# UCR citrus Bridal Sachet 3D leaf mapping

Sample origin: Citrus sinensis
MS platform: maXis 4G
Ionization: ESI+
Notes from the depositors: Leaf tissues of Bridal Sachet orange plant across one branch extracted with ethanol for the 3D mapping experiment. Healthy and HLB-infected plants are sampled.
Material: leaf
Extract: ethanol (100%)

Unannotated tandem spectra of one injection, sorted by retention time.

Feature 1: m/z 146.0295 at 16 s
s (>30%):
130.0485, 144.1013
m (5-30%):
84.0411, 84.0791, 85.0840, 97.0275, 98.0297, 98.1015, 102.0419, 102.0605, 127.0402, 128.0152, 130.0701, 130.0854

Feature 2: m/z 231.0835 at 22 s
s (>30%):
104.9644, 116.0711, 120.9555, 142.0880, 156.0624, 157.0626, 157.9811, 188.9275, 189.0058, 202.0926, 213.1786, 214.1089, 216.9692

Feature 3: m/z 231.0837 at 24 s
s (>30%):
231.0826
m (5-30%):
101.0590, 101.9415, 143.9913, 163.9604, 172.9909, 185.9855, 190.9953, 191.0394, 192.0043, 207.0240, 209.0156, 209.0896, 229.1513, 229.2456
w (<5%):
125.9606, 208.0009, 224.9812

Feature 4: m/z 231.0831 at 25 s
s (>30%):
231.0835
m (5-30%):
97.0275, 100.9511, 126.9567, 128.0744, 131.9741, 170.0048, 171.0249, 172.9885, 189.9985, 191.0125, 209.0024, 213.0615, 216.9129, 229.1645
w (<5%):
84.9087, 170.9974, 209.0316

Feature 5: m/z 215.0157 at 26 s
s (>30%):
215.0165
m (5-30%):
84.9642, 98.9837, 115.9551, 147.9889, 149.9929, 169.0554, 178.0672, 188.1075, 193.0391

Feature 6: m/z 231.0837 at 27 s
s (>30%):
231.0849
m (5-30%):
141.0730, 145.0134, 147.0129, 154.0413, 158.9754, 159.1020, 160.9913, 172.9894, 185.1576, 185.9793, 188.9854, 192.0446, 209.0093, 209.0328, 213.1522, 228.9085
w (<5%):
100.0556, 168.0458, 177.0063, 200.1411, 229.1609

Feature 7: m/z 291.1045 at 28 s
s (>30%):
291.1060
m (5-30%):
86.0612, 102.0548, 132.0656, 133.0778, 143.0189, 145.9481, 160.0551, 170.9700, 181.0194, 189.0083, 191.9479, 221.0361, 238.9825, 246.9241, 256.0766, 266.9091, 275.1935, 275.9822, 289.0855
w (<5%):
157.0134, 248.9654

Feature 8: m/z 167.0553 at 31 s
s (>30%):
149.0450, 167.0563
m (5-30%):
89.0212, 107.0649, 121.0622, 125.9865, 139.0644, 143.9948, 147.0207, 149.1297, 151.0145, 151.0287, 151.0895, 152.0128

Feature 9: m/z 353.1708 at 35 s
s (>30%):
160.0773, 353.1733
m (5-30%):
148.0704, 310.1267, 322.1365, 323.1314
w (<5%):
105.0651, 125.0195, 136.9819, 144.0954, 158.9712, 159.0678, 160.0454, 173.0199, 186.9671, 187.0009, 191.1167, 192.1187, 202.9164, 203.0169, 257.0156, 267.1510, 305.0822, 336.1671

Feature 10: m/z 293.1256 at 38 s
s (>30%):
207.0537
m (5-30%):
135.0212, 142.0880, 143.0369, 160.0758, 161.0491, 179.0473, 188.0928, 189.0441, 189.1295, 190.0374, 208.0694, 225.0628, 226.0583, 229.0624, 245.0849, 273.0175, 274.0821, 276.1118
w (<5%):
160.0636, 225.1112, 276.8922

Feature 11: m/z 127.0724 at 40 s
s (>30%):
127.0731
m (5-30%):
84.9604, 98.9801, 102.9684, 109.0301
w (<5%):
116.9649

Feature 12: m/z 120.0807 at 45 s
s (>30%):
120.0814
m (5-30%):
103.0545

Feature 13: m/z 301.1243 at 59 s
s (>30%):
301.1249
m (5-30%):
113.0576, 116.0670, 151.1111, 157.0865, 174.9935, 203.1068, 204.0592, 228.0037, 236.9636, 260.9891, 266.0311, 276.0089, 299.1066, 299.1875
w (<5%):
95.0485, 111.1175, 121.0227, 130.0849, 147.0298, 158.0918, 186.0840, 193.0079, 195.0080, 199.0296, 206.9306, 232.9722, 234.9786, 237.0867, 239.9417, 268.0223, 268.0448, 275.0177, 294.2864, 297.9885, 299.0467

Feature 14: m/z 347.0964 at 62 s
s (>30%):
347.0954
m (5-30%):
122.0271, 127.0352, 150.0157, 236.1179, 249.0780, 303.1250, 304.1006, 345.1980
w (<5%):
295.0123, 300.0175

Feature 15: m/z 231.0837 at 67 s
s (>30%):
231.0850
m (5-30%):
97.0301, 102.9706, 127.0503, 139.1073, 150.9687, 157.0192, 181.0716, 186.0237
w (<5%):
125.9806

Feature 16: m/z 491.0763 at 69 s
s (>30%):
105.0317, 334.0486
m (5-30%):
118.0334, 162.9904, 178.9955, 181.0485, 193.0582, 197.0139, 208.0483, 209.0689, 211.0214, 211.9621, 215.0207, 218.0799, 218.9537, 233.0057, 236.0981, 239.0155, 241.0605, 244.0614, 273.0643, 275.0668, 276.9568, 297.0249, 343.0329, 371.0343, 392.1310, 418.1857, 445.0392, 449.0182, 451.0282, 452.7818, 458.0391, 470.1612, 472.1939, 482.1203

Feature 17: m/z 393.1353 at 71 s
s (>30%):
393.1348
m (5-30%):
105.0329, 163.0437, 227.0614, 231.0865, 285.0201, 335.1248, 371.0256, 378.1972, 391.1880
w (<5%):
98.9737, 114.9849, 218.8674, 233.0316, 233.1267, 247.0305, 253.0094, 261.0511, 293.0066, 322.9404, 363.0577, 371.0622, 375.1261, 386.0574, 391.1516

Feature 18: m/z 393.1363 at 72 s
s (>30%):
393.1371
m (5-30%):
117.9287, 183.0831, 231.0862, 242.9347, 266.0781, 285.0337, 308.1643, 335.1278, 346.9782, 391.1118
w (<5%):
118.9729, 151.0464, 218.0600, 227.9690, 239.0009, 240.2452, 303.1052, 333.0288, 344.9472, 366.2171, 377.1095, 378.1155, 389.0198, 391.1591, 391.1906

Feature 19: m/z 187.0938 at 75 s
s (>30%):
187.0928
m (5-30%):
113.9640, 118.0644, 135.9428, 137.0239, 139.0215, 142.0691, 145.0629, 146.0578, 163.9399, 164.9794, 170.0592, 184.9622
w (<5%):
90.9462, 121.0929, 123.0778, 125.9614, 159.9408, 163.9102, 181.9516

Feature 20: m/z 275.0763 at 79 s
s (>30%):
144.1010, 190.1076
m (5-30%):
83.0484, 85.0281, 102.0917, 117.0341, 120.0818, 130.0904, 145.0291, 161.0595, 172.0932, 174.0171, 177.0470, 177.0684, 191.1152, 203.1411, 220.1716, 230.0568, 231.0873, 234.0959, 267.0023, 269.8274

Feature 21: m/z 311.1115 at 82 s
s (>30%):
83.0484, 91.0534, 311.1112
m (5-30%):
84.0524, 113.0205, 117.0384, 122.0358, 137.0622, 138.0374, 147.0199, 157.0103, 162.0695, 169.0501, 175.0779, 177.0514, 179.0682, 183.0991, 189.0214, 190.0576, 191.0696, 203.0923, 207.0663, 229.0855, 233.0826, 243.1722, 248.9927, 254.0867, 256.1012, 263.1207, 265.0678, 275.0669, 293.1060, 295.1074, 301.0813, 309.0364, 309.1396

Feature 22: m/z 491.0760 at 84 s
s (>30%):
236.0895, 290.1032, 308.1111
m (5-30%):
84.0703, 105.0339, 109.0639, 114.1035, 137.0133, 149.0595, 163.0371, 165.0743, 168.0624, 169.0396, 169.0649, 173.0579, 179.0710, 190.0810, 214.0556, 215.1489, 226.0821, 228.1044, 229.0340, 237.0899, 238.0909, 239.0257, 267.0036, 291.1131, 292.0483, 309.0909, 309.1209, 334.0315, 413.0519, 452.1682
w (<5%):
295.1011, 311.1172, 337.0560

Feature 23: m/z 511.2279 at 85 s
s (>30%):
511.2321
m (5-30%):
85.0276, 127.0365, 157.0485, 160.0758, 177.0591, 183.0773, 184.0938, 188.0533, 191.1169, 195.1078, 203.0773, 208.0767, 216.1137, 226.0833, 227.0866, 232.1060, 247.1154, 306.0800, 317.2017, 363.1733, 368.1170, 371.0488, 381.1741, 408.1461, 431.0424, 441.0074, 450.1400, 459.1152, 493.1587
w (<5%):
105.0304, 134.0497, 204.0496, 238.0364, 263.1109, 287.0317

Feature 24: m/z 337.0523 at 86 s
s (>30%):
337.0509
m (5-30%):
107.0842, 113.0915, 135.0446, 147.0417, 152.0709, 159.1405, 164.0706, 172.0985, 204.9858, 221.0662, 229.0514, 246.0679, 256.7771, 258.0305, 265.1705, 291.1072, 317.1151, 318.1205, 319.2860, 335.1270, 335.1632
w (<5%):
195.0577

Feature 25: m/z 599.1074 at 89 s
s (>30%):
145.0281, 177.0563, 178.0536
m (5-30%):
127.0371, 177.0200, 202.9996, 205.0129, 226.9108, 235.0320, 236.0006, 238.0467, 250.9336, 267.0057, 274.0945, 280.0769, 288.0726, 293.0339, 307.0079, 308.0991, 310.0882, 319.1487, 371.1708, 377.1743, 407.0882, 419.1029, 425.1008, 439.0712, 441.0182, 443.0312, 541.0508, 552.1667, 578.2456, 579.1464, 581.0455, 595.9330, 596.2024

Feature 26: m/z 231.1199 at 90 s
s (>30%):
231.1208
m (5-30%):
116.0418, 116.0668, 145.0314, 174.9571, 187.0300, 207.0455, 218.0473

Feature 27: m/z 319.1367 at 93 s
s (>30%):
319.1369
m (5-30%):
171.0954, 216.0813, 261.1296, 317.2065
w (<5%):
105.0342, 124.0777, 150.0554, 157.1197, 177.0530, 195.1006, 217.1133, 235.1122, 258.1583, 267.9883, 273.0013, 275.1741, 277.1188, 286.1100, 301.9903, 302.1215, 316.8550, 317.1104, 317.1375

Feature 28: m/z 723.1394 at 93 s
s (>30%):
177.0558, 409.0733
m (5-30%):
102.9473, 146.9909, 178.0521, 179.0666, 189.1528, 199.0154, 205.0291, 205.0767, 221.0052, 229.0383, 233.0199, 260.1149, 279.0668, 291.0927, 298.0643, 322.0204, 337.0512, 338.0644, 340.1543, 355.0524, 366.1389, 373.1816, 388.1617, 406.1407, 409.1895, 410.0855, 412.1274, 415.1000, 430.0840, 439.9585, 461.0739, 511.3141, 573.0615
w (<5%):
107.0480

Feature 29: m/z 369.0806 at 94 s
s (>30%):
145.0272, 153.1268, 177.0531, 369.0848
m (5-30%):
86.0957, 117.0321, 120.0791, 133.0273, 145.0495, 145.0710, 149.0624, 154.1333, 159.0046, 160.0820, 162.0301, 163.0347, 174.9991, 179.0353, 179.0571, 203.0518, 209.1211, 212.0278, 218.1165, 227.0951, 231.0878, 245.0408, 252.0268, 262.0919, 266.9838, 285.0110, 295.0450, 317.1352, 352.1616

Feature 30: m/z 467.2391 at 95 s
s (>30%):
467.2400
m (5-30%):
109.0299, 145.0295, 148.0791, 152.0742, 160.0761, 169.1254, 179.0712, 183.0680, 190.0814, 191.0648, 211.9916, 219.9720, 225.0312, 233.1876, 234.9950, 245.0469, 245.9856, 248.1027, 259.0793, 264.1030, 268.1617, 269.1561, 271.1057, 283.1252, 287.0464, 293.0290, 325.0944, 332.1296, 364.9773, 385.0522, 397.0447, 401.0266, 416.0654, 444.0547, 465.1855
